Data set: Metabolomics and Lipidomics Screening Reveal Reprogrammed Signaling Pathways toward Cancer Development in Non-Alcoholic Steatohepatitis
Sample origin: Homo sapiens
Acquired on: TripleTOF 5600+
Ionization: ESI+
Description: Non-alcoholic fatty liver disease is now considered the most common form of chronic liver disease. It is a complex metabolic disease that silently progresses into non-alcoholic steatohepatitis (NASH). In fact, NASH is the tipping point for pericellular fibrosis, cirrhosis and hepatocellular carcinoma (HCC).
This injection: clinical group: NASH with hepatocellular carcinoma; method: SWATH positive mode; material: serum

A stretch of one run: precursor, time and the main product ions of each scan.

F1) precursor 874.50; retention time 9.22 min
848.2830 14
850.4463 33
851.4520 100
852.4795 31
852.7749 20
853.0305 16
853.2722 24
853.5234 35
853.7880 17
856.7704 15
857.3230 22
868.5087 89
869.3168 14
869.5108 50

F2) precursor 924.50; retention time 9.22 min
905.5579 15
907.2575 11
908.3044 13
908.5505 18
908.8076 16
909.0687 16
909.3147 15
910.5532 11
912.5349 100
913.5404 42
914.5533 25
917.2824 13
917.4824 43
919.5455 17

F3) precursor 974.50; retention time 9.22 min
951.2591 67
951.4999 72
952.5858 80
953.3254 63
957.5809 100
959.8080 70
960.5850 81
964.5873 68
964.8418 64
965.5615 76
966.3227 74
970.5562 67
970.8321 85
972.3580 90

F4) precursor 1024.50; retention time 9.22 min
994.9654 84
998.8265 62
1000.6061 66
1001.5733 100
1004.2560 64
1007.1367 64
1007.3249 66
1014.5136 85
1015.2870 68
1015.5912 70
1016.9381 64
1019.6282 64
1020.9491 64
1022.5153 94

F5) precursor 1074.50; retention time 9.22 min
926.3550 22
1051.8517 29
1053.5089 19
1054.4684 24
1055.5509 100
1056.5446 70
1058.5890 22
1059.5381 21
1063.2942 19
1063.5420 21
1064.0118 18
1067.5642 21
1072.4580 23
1072.9915 41

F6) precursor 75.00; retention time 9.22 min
53.0012 15
59.0483 100
60.0512 8
60.0796 9
61.0317 15
69.0439 13
72.0796 5

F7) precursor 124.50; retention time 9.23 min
58.0639 63
59.0491 23
59.0711 23
70.0634 8
72.0803 8
73.0636 12
79.0509 7
84.0785 6
91.0537 6
114.0638 6
116.0674 9
118.0845 100
119.0873 8
121.0346 6

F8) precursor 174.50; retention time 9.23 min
70.0654 20
103.0446 23
105.0706 22
117.0630 21
131.0845 21
135.0437 45
145.0624 20
149.0226 54
156.0858 22
162.1115 100
163.0396 70
170.0926 24
171.1011 29
172.1078 20

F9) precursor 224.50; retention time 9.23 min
59.0494 14
73.0644 100
118.0653 13
130.0679 16
131.1062 41
149.0230 24
159.0659 14
170.0636 17
188.0694 13
205.1599 22
206.0807 14
207.1597 52
219.0575 11
220.1808 14

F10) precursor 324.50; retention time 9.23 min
180.1009 37
215.1164 27
228.1003 24
231.0533 32
241.0976 39
255.1131 57
256.0938 56
283.1019 72
301.1149 100
302.1032 98
314.1288 77
315.1318 35
316.1069 85
317.1122 45

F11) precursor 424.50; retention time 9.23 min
89.0603 60
133.0883 85
177.1136 53
207.0310 35
273.1274 29
295.1066 33
299.1420 100
384.0874 40
384.2404 34
406.0647 36
409.1965 43
413.2518 28
414.7636 33
415.2616 29

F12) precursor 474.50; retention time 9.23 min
133.0858 72
299.1048 58
341.0173 99
342.0233 42
422.0325 45
429.0848 88
445.1202 100
446.1190 47
448.2617 37
453.1989 52
456.7735 55
457.2721 49
462.1640 78
465.2785 60

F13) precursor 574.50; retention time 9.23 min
89.0579 51
133.0856 81
177.1099 38
358.1197 35
376.1286 61
396.0461 45
545.3152 38
552.1588 96
553.8290 35
554.3253 39
562.3421 70
564.3580 36
567.3232 100
569.2899 96

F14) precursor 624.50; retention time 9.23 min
89.0601 27
133.0867 47
177.1126 29
355.0717 36
589.3492 55
597.8589 85
598.3596 59
606.3714 100
606.8718 75
607.3804 33
608.3222 26
610.1849 51
611.1923 32
613.3395 29

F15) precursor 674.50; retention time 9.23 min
120.0818 57
177.0885 100
235.1083 23
253.1196 19
324.1569 49
497.2017 32
611.2463 36
654.2652 48
654.7634 39
655.2625 32
657.2919 22
663.2697 21
663.7651 31
664.2657 24

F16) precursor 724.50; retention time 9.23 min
120.0822 26
177.0885 77
324.1592 34
654.7632 22
698.7917 70
699.2888 100
699.7891 63
700.2872 32
709.7831 33
710.2824 37
717.7721 29
718.2701 45
718.7681 33
721.2692 20

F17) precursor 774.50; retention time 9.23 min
755.7378 16
756.2133 23
756.7164 16
757.3601 32
758.7266 21
759.2373 36
761.3920 100
762.3973 31
763.3899 19
764.3757 19
767.2170 18
767.4681 22
770.2234 15
771.6996 16

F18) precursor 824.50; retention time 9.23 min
801.2528 6
801.3885 25
802.3970 11
803.3572 7
805.4185 100
806.4265 39
807.4316 32
808.4309 10
810.4970 6
810.9749 7
811.4976 12
812.4865 6
813.3190 6
821.5159 10

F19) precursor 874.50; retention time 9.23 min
850.4460 80
851.4540 95
852.2737 19
852.4732 42
852.7819 16
853.2874 24
853.5344 20
853.7847 36
860.0162 20
863.4174 22
868.5170 100
869.3168 16
869.5123 54
870.5339 18

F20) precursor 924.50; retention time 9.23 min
895.5257 19
896.5240 19
901.3438 19
908.5541 20
908.8096 21
909.5677 20
912.3193 16
912.5441 100
913.5520 47
914.5558 28
915.5565 22
916.5668 17
917.5035 32
918.5341 16

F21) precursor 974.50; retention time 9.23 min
946.5858 67
951.4567 56
952.5686 75
956.5782 53
957.5804 51
962.5844 51
963.1116 56
963.5833 59
964.3552 58
964.6072 82
966.4819 58
967.5912 58
971.3679 100
972.3503 69

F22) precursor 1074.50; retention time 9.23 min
926.3481 12
1053.2656 12
1053.5055 14
1054.2848 12
1055.5499 100
1056.4003 13
1056.5582 67
1058.9875 18
1062.6251 14
1063.2856 14
1063.6544 16
1064.9824 13
1067.5566 15
1071.4423 21

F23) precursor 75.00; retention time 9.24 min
52.9991 11
53.0376 6
56.0472 5
59.0487 100
60.0489 7
61.0382 16
69.0432 26
70.0629 6
72.0792 11

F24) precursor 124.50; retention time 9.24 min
58.0636 70
59.0484 9
59.0711 28
65.0365 11
70.0638 11
72.0774 9
73.0641 11
77.0382 11
91.0525 6
108.0796 7
114.0676 7
118.0843 100
119.0859 7
121.0273 7

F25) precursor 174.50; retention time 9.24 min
77.0370 34
84.9597 33
103.0466 31
115.0553 47
117.0654 40
135.0455 100
142.0860 34
149.0245 74
156.0858 34
162.1129 85
163.0412 35
163.1215 48
170.0940 39
171.0980 32

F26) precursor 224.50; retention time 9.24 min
59.0493 18
73.0652 100
93.0694 11
130.0661 16
131.1058 39
141.0034 11
149.0238 30
170.0593 26
181.0897 13
205.1577 32
206.0862 14
207.1597 52
219.0582 15
220.1841 11

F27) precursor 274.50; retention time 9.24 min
121.0269 5
149.0238 100
150.0271 10
201.0488 4
205.0873 11
255.1180 6

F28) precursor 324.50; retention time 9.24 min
215.1173 21
231.0552 18
241.0981 31
255.1127 50
256.0981 53
257.0995 26
283.1058 57
301.1185 89
302.1031 74
303.1090 30
314.1307 68
315.1345 35
316.1060 100
317.1088 47

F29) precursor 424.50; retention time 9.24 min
89.0597 59
133.0865 100
149.0239 26
177.1120 45
295.1117 26
299.1395 68
384.0827 56
403.1933 31
404.2365 29
406.0658 66
413.2611 27
414.7662 27
415.2648 37
419.1749 30

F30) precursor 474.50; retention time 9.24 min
133.0879 36
299.1057 43
341.0200 75
347.1656 40
369.1223 36
422.0357 42
429.0957 52
445.1233 100
446.1242 37
456.7735 57
462.1688 66
463.1649 45
465.2811 73
466.0262 51
